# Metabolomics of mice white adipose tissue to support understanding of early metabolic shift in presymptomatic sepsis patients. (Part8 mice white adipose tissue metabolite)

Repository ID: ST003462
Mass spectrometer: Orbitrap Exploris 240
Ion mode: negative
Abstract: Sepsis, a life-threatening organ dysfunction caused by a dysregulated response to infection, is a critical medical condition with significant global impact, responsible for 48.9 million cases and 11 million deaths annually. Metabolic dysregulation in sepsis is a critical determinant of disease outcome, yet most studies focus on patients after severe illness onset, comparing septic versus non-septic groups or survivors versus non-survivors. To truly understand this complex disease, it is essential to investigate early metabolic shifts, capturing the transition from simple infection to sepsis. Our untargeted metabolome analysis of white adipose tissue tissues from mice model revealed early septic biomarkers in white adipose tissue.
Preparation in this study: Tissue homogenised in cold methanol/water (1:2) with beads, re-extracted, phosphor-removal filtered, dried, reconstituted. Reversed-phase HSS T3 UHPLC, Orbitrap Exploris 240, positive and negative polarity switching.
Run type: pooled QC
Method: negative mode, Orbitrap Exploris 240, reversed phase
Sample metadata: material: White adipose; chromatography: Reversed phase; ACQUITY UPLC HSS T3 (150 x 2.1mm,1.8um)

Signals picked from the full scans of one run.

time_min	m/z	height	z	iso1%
0.28	199.936	8.0e4	-	-
0.28	172.937	5.0e4	-	-
0.29	346.865	6.7e4	-	-
0.30	234.761	9.9e4	-	-
0.30	347.864	5.0e4	-	-
0.30	171.941	3.3e4	-	-
0.31	159.869	1.1e5	-	-
0.31	230.766	8.1e4	-	-
0.31	142.947	6.0e4	-	-
0.32	418.797	5.8e4	-	-
0.32	464.795	3.2e4	-	-
0.32	318.867	3.1e4	-	-
0.33	197.940	1.2e5	-	-
0.33	236.759	4.2e4	-	-
0.36	416.797	1.2e5	-	-
0.36	200.933	9.9e4	-	-
0.36	127.870	9.2e4	-	-
0.37	168.946	4.8e4	-	-
0.37	567.726	3.5e4	-	-
0.38	100.905	1.1e5	-	-
0.40	564.727	4.4e4	-	-
0.40	414.801	3.9e4	-	-
0.43	196.941	1.3e5	-	-
0.43	178.880	6.3e4	-	-
0.44	417.798	3.4e4	-	-
0.45	125.873	1.9e5	-	-
0.48	343.870	5.0e4	-	-
0.52	116.928	1.2e5	-	-
0.52	315.864	6.3e4	-	-
0.52	462.797	3.1e4	-	-
0.57	342.871	6.0e4	-	-
0.57	406.768	3.9e4	-	-
0.58	424.805	3.1e4	-	-
0.61	212.882	6.7e4	-	-
0.61	492.795	3.5e4	-	-
0.64	461.795	9.1e4	-	-
0.70	463.794	6.8e4	-	-
0.80	213.873	3.6e4	-	-
0.81	219.845	1.2e5	-	-
0.81	133.907	4.4e4	-	-
